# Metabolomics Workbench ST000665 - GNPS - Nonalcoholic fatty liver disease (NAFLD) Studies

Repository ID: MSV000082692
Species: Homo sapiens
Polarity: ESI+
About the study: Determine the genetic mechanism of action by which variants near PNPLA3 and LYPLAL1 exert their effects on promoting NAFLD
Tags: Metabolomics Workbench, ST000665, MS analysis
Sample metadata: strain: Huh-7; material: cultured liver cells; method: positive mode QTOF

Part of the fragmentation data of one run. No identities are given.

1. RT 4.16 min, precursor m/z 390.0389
strong (>30%): 116.9710 195.0362 196.0406
medium (5-30%): 117.9754 134.9760 329.9530 329.9707 330.0113 372.0467 372.0685

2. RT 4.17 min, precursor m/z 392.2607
strong (>30%): 149.0241 150.0272
medium (5-30%): 167.0348 168.0379 280.1640
weak (<5%): 71.0874 279.1600

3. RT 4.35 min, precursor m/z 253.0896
strong (>30%): 59.0627 116.9686 195.0365
medium (5-30%): 134.9773 253.0877
weak (<5%): 88.9385 114.9559

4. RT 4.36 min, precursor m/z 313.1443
strong (>30%): 91.0560 149.0241 313.1437
medium (5-30%): 118.0846 119.0913 181.0939 205.0849
weak (<5%): 239.0630

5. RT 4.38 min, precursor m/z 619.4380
strong (>30%): 195.0364 619.4379
medium (5-30%): 116.9700
weak (<5%): 425.4177

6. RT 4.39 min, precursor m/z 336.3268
strong (>30%): 116.9675 195.0359 237.0848 336.3232
medium (5-30%): 95.0867 152.9852 216.9500 273.0994 301.2851 319.2961

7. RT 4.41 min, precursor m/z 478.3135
strong (>30%): 88.0778 100.1122 377.2744 478.3086
medium (5-30%): 281.0515 297.0806 314.9841 371.0990 418.1084 461.3794

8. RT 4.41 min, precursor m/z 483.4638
strong (>30%): 59.0624 483.4623
medium (5-30%): 425.4086
weak (<5%): 170.1558 281.2952 282.2747 283.1761 466.3840

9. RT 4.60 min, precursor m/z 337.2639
strong (>30%): 216.9508 277.0256 279.0941
medium (5-30%): 59.0644 116.9742 126.0933 174.9224 237.0782 276.9680 321.3126

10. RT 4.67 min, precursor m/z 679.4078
strong (>30%): 184.0728 204.0865 264.2705 274.0949 340.3517 341.0977 341.3528 342.1016 679.4128
medium (5-30%): 520.5088

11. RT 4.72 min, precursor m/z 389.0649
strong (>30%): 116.9685 195.0367
medium (5-30%): 371.0553 389.0659
weak (<5%): 134.9791

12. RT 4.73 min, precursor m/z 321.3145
strong (>30%): 116.0192 195.0316 200.9694 260.9738 303.3080
medium (5-30%): 55.0546 81.0772 98.9778

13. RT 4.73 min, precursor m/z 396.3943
strong (>30%): 59.0626
medium (5-30%): 149.0232 379.2131 396.3953

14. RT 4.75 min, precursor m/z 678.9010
strong (>30%): 59.0645 184.0730 264.2611 274.0916 520.5038
medium (5-30%): 138.0549 184.0905 204.0980 536.8004 554.7961

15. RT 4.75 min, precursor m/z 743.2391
strong (>30%): 743.2407
medium (5-30%): 59.0625

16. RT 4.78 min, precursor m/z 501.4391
strong (>30%): 59.0626 501.4430
medium (5-30%): 441.2924 484.2988
weak (<5%): 310.3094 321.2104 396.9813 397.0150 466.3064 483.3737

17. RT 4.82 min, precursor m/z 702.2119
strong (>30%): 341.0178 355.0696 371.1017 429.0885 445.1217 702.2153
medium (5-30%): 223.0637 266.9991 281.0508 667.1752

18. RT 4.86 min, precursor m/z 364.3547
strong (>30%): 347.2943 347.3266
medium (5-30%): 81.0723 95.0849 97.0686 100.1151 135.1131 149.1273 282.2765 329.2129

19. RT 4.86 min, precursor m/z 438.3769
strong (>30%): 133.0834 239.1509 421.3504 438.3780
medium (5-30%): 100.1144 133.0929 149.0235 195.1432 378.0376 403.2413

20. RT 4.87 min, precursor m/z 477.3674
strong (>30%): 59.0629 477.3662
medium (5-30%): 348.1824 404.2437 417.1638 460.2635 460.2968
weak (<5%): 347.1811 460.3216

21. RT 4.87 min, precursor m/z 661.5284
strong (>30%): 184.0735 661.5223
weak (<5%): 125.0037

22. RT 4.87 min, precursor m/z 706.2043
strong (>30%): 357.0735 706.2138
medium (5-30%): 283.0547 358.0680 371.1010 373.1097 431.0911 433.0856 448.1017 449.1196

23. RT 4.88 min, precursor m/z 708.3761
strong (>30%): 708.3765
medium (5-30%): 88.0744 184.0710 226.0576 358.0694 567.4348 621.3251
weak (<5%): 449.1121

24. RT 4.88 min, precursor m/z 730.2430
strong (>30%): 730.2471
medium (5-30%): 184.0743

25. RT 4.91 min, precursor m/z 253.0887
strong (>30%): 59.0632 116.9686 195.0360
medium (5-30%): 134.9798 253.0892
weak (<5%): 88.9375

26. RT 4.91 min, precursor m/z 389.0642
strong (>30%): 116.9679 195.0362
medium (5-30%): 371.0546 389.0637
weak (<5%): 134.9783

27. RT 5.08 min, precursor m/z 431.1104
strong (>30%): 195.0367 237.0839
medium (5-30%): 116.9674 431.1118
weak (<5%): 134.9804

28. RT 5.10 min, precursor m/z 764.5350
strong (>30%): 311.2584 339.2886 764.5292
medium (5-30%): 579.5168 623.4828 623.5106 711.5134 729.5042 747.5220
weak (<5%): 285.2195

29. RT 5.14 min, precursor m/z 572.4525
strong (>30%): 383.3190 467.3741 572.4554
medium (5-30%): 299.1898
weak (<5%): 155.1077 327.2232 378.2816 521.2951 537.4824 555.2897

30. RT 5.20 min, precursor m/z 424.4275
strong (>30%): 59.0620 89.0617 149.0231 239.1476 407.2161
medium (5-30%): 100.1136 133.0832 239.1694 407.2602 407.3357

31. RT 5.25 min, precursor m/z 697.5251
strong (>30%): 638.4479 697.5209
medium (5-30%): 514.4584
weak (<5%): 146.9814

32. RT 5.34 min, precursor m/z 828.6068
strong (>30%): 810.5991 828.6065
medium (5-30%): 184.0732

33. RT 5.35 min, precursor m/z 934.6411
strong (>30%): 934.6390
medium (5-30%): 471.2384 527.2994 581.2399 637.3010 675.3503 693.3607 731.4136 749.4219 805.4904

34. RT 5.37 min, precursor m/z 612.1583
strong (>30%): 281.0523 297.0833 355.0704 612.1666
medium (5-30%): 207.0339 223.0636 299.0625 371.0919 487.0529 595.1542

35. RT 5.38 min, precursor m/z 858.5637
strong (>30%): 858.5705
medium (5-30%): 184.0747 711.4068 711.4490 798.4503 800.5779 840.5920
weak (<5%): 59.0633 185.0797 800.6282

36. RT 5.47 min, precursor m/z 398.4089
strong (>30%): 59.0628
medium (5-30%): 340.3586 398.4097
weak (<5%): 338.9664

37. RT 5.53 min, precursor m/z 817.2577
strong (>30%): 817.2560
medium (5-30%): 59.0623 339.2900 340.2940 363.2900 364.2927
weak (<5%): 764.5334 782.5378 799.5577 800.5535

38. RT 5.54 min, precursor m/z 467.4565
strong (>30%): 296.2932 467.4561
medium (5-30%): 198.1833 212.1983 226.2164 268.2662 273.0204 282.2857 285.2859 295.3171

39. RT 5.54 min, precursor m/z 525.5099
strong (>30%): 525.5126
medium (5-30%): 59.0624 467.4667
weak (<5%): 467.4499 507.3635

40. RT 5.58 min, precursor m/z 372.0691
strong (>30%): 116.9684 195.0356 196.0411 355.1140
medium (5-30%): 59.0620 159.0145 166.0775 192.8999 273.0245 321.2576

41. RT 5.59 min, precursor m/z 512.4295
strong (>30%): 512.4301
medium (5-30%): 270.2808 467.4560
weak (<5%): 133.0834 169.0903 184.1646 198.1860 213.1076 269.1795 327.2023

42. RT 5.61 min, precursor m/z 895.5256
strong (>30%): 895.5287
medium (5-30%): 184.0723 283.0175 701.5608 810.5994
weak (<5%): 539.2148 635.4865 635.5078 835.5052 835.5641

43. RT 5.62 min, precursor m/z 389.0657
strong (>30%): 116.9679 195.0359
medium (5-30%): 134.9779 371.0542 389.0655

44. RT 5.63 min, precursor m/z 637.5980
strong (>30%): 579.5447 637.5983
medium (5-30%): 59.0622
weak (<5%): 282.2809 323.3094

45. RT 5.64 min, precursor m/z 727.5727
strong (>30%): 184.0722 668.4345 727.5660
medium (5-30%): 522.4550 544.4436
weak (<5%): 146.9829 521.4564 543.4431 667.4223 668.5189

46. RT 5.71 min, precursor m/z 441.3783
strong (>30%): 59.0626 441.3819
medium (5-30%): 195.0287 296.2950 321.2146 364.2020 383.3112
weak (<5%): 116.9644 195.0405 253.0885

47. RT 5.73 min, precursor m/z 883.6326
strong (>30%): 606.5431 883.6260
medium (5-30%): 100.1130 603.5327 604.5383 605.5402 689.5668 866.5665
weak (<5%): 689.5314 825.5920

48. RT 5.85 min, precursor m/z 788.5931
strong (>30%): 603.5336
medium (5-30%): 730.5375
weak (<5%): 184.0736

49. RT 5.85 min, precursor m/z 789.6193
strong (>30%): 604.5366
medium (5-30%): 603.5320 731.5394

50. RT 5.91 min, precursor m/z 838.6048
strong (>30%): 780.5535
medium (5-30%): 184.0732 653.5504 838.5944

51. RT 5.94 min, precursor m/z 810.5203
strong (>30%): 184.0730 207.9986 625.5182 751.5347
medium (5-30%): 603.5260 603.5475 627.5289 627.5545 725.5605 752.5516

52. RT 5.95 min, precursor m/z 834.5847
strong (>30%): 834.5835
medium (5-30%): 184.0733 563.3584 647.4524 676.4539
weak (<5%): 207.9986 576.3674 649.5130 675.4510 692.4468

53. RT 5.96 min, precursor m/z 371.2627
strong (>30%): 116.9682 162.9476 195.0361 268.9504 371.2645
medium (5-30%): 222.0180 264.2736 268.2625 329.0037 362.2587

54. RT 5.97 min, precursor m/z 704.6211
strong (>30%): 184.0734 185.0762
medium (5-30%): 125.0002 686.5666 702.3154

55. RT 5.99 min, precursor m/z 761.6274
strong (>30%): 184.0736 703.5734

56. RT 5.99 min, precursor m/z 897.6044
strong (>30%): 703.5739
medium (5-30%): 184.0734 897.6025

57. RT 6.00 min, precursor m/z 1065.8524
strong (>30%): 703.5713 725.5535 1065.8534
medium (5-30%): 184.0722 666.4859
weak (<5%): 542.4879 704.5740 726.5563

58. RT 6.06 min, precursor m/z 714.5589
strong (>30%): 573.4868
medium (5-30%): 184.0730 666.4845 703.5791
weak (<5%): 542.4885

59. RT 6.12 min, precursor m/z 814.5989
strong (>30%): 629.5479 756.5530
medium (5-30%): 184.0735

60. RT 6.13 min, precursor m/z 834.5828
strong (>30%): 834.5834
medium (5-30%): 184.0740 563.3559 647.4509 676.4537
weak (<5%): 576.3669 632.4290 675.4454 692.4494 788.5718

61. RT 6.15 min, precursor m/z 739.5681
strong (>30%): 739.5571
medium (5-30%): 556.5043 598.4882 680.5014
weak (<5%): 184.0727 312.2596 523.4446 523.5577 597.4906 727.5744

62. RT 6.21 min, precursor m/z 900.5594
strong (>30%): 706.5366
medium (5-30%): 184.0734 900.5718
weak (<5%): 705.5872 732.5522

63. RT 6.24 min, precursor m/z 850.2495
strong (>30%): 355.0699 371.1011 850.2481
medium (5-30%): 281.0516 341.0177 429.0876 445.1196 503.1057 815.2115
weak (<5%): 266.9993

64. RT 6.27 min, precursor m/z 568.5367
strong (>30%): 568.5400
medium (5-30%): 59.0624 264.2701 492.4728
weak (<5%): 236.2410 270.2819 492.4940 510.3445 510.3636 510.4911

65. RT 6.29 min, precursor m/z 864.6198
strong (>30%): 806.5667
medium (5-30%): 184.0731 864.6219

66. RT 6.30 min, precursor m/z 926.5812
strong (>30%): 732.5518
medium (5-30%): 184.0736 926.5822

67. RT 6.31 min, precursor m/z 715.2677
strong (>30%): 574.4894
medium (5-30%): 184.0760 573.4886
weak (<5%): 572.6454

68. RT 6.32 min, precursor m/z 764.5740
strong (>30%): 579.5338 623.5027

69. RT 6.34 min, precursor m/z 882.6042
strong (>30%): 605.5486
medium (5-30%): 783.5707 865.5775 882.5975

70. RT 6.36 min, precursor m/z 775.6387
strong (>30%): 184.0738 717.5910
weak (<5%): 758.5717

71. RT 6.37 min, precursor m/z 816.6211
strong (>30%): 758.5678
medium (5-30%): 184.0736 631.5632 816.6152

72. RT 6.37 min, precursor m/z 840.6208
strong (>30%): 655.5648 782.5674
medium (5-30%): 184.0740

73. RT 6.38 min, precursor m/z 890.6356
strong (>30%): 832.5830
medium (5-30%): 184.0735 890.6364

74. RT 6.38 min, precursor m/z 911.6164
strong (>30%): 717.5881
medium (5-30%): 184.0729 911.6147

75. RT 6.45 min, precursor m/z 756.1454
strong (>30%): 184.0735
medium (5-30%): 572.4788 696.4713 754.1259 754.5152
weak (<5%): 185.0803 732.5502 734.5664 754.5475

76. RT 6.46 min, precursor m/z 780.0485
strong (>30%): 184.0739 597.4862 721.4760 733.5542 758.5652 759.5706 760.5745
medium (5-30%): 575.5004 732.5524 734.5621

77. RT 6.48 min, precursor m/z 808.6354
strong (>30%): 184.0733
medium (5-30%): 125.0004 184.9631 522.3529 805.9898
weak (<5%): 86.0982 184.8513 185.0695 185.1684 526.3265

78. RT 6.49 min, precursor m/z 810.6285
strong (>30%): 184.0741 185.0770
medium (5-30%): 186.0783 807.9887
weak (<5%): 125.0005

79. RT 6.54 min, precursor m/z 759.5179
strong (>30%): 184.0737 185.0766
medium (5-30%): 125.0003 757.1349

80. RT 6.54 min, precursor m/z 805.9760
strong (>30%): 747.5679
medium (5-30%): 184.0731 746.5646 784.5781 785.5845
weak (<5%): 185.0760 786.5899

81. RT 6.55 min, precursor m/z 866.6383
strong (>30%): 808.5813
medium (5-30%): 184.0733 866.6315
weak (<5%): 681.5779

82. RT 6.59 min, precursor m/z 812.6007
strong (>30%): 812.5997
medium (5-30%): 184.0730 627.5339
weak (<5%): 185.0764 186.0777 207.9984 341.3072 626.5225 753.4842 767.5358

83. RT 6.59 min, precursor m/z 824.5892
strong (>30%): 625.5181 766.5428 824.5922
weak (<5%): 184.0728 262.0526 339.2888

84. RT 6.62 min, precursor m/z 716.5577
strong (>30%): 575.5029 716.5528
medium (5-30%): 184.0735

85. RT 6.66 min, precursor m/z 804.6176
strong (>30%): 746.5694
medium (5-30%): 184.0740 619.5641
weak (<5%): 621.4861 663.5344 745.4759

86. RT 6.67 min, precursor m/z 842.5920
strong (>30%): 784.5832
medium (5-30%): 184.0742 657.5793

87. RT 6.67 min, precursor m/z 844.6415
strong (>30%): 786.5912
medium (5-30%): 184.0739 785.5861 844.6399
weak (<5%): 659.5855

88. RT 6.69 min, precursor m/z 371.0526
strong (>30%): 116.9676 195.0356 371.0551
medium (5-30%): 59.0630 268.9526 310.9932 329.0053 353.0457
weak (<5%): 184.8546 268.2617

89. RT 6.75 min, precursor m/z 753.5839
strong (>30%): 753.5787
medium (5-30%): 478.3276 570.5211 694.5126
weak (<5%): 184.0728 601.5241 613.5222 625.4211 710.4738 734.5704

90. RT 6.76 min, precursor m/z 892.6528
strong (>30%): 834.5981
medium (5-30%): 184.0727 832.5353 892.6517

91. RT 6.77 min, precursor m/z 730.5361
strong (>30%): 589.5187
medium (5-30%): 184.0738

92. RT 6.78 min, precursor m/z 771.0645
strong (>30%): 184.0735 629.5428 734.5641 735.5724 756.5529 757.5543
medium (5-30%): 185.0773 760.5861 761.6049 762.5934

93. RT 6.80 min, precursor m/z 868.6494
strong (>30%): 810.5999
medium (5-30%): 184.0731 683.5964 868.6417

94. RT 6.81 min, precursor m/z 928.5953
strong (>30%): 734.5688
medium (5-30%): 184.0736 928.5933

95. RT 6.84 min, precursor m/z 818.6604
strong (>30%): 760.5851
medium (5-30%): 184.0741 677.5499

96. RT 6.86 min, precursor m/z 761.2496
strong (>30%): 184.0748
medium (5-30%): 125.0017 185.0774 759.1476
weak (<5%): 86.0992 184.9645

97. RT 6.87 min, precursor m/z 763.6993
strong (>30%): 184.0750 185.0776 186.0789
medium (5-30%): 187.0823 761.1428
weak (<5%): 125.0017

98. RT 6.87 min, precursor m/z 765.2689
strong (>30%): 184.0752 185.0773 186.0800 579.5300 580.5363
medium (5-30%): 187.0829 253.2616 610.5275 761.5942 762.6001

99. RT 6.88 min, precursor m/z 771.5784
strong (>30%): 760.5831 771.5728
medium (5-30%): 184.0743 599.5002 630.5432 723.4929 761.5855
weak (<5%): 577.5250 762.5945 763.5967

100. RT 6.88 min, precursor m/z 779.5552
strong (>30%): 779.5576
medium (5-30%): 478.3252 504.3478 577.5138 607.5640 651.4371 760.5777
weak (<5%): 184.0734 638.4317 772.5051
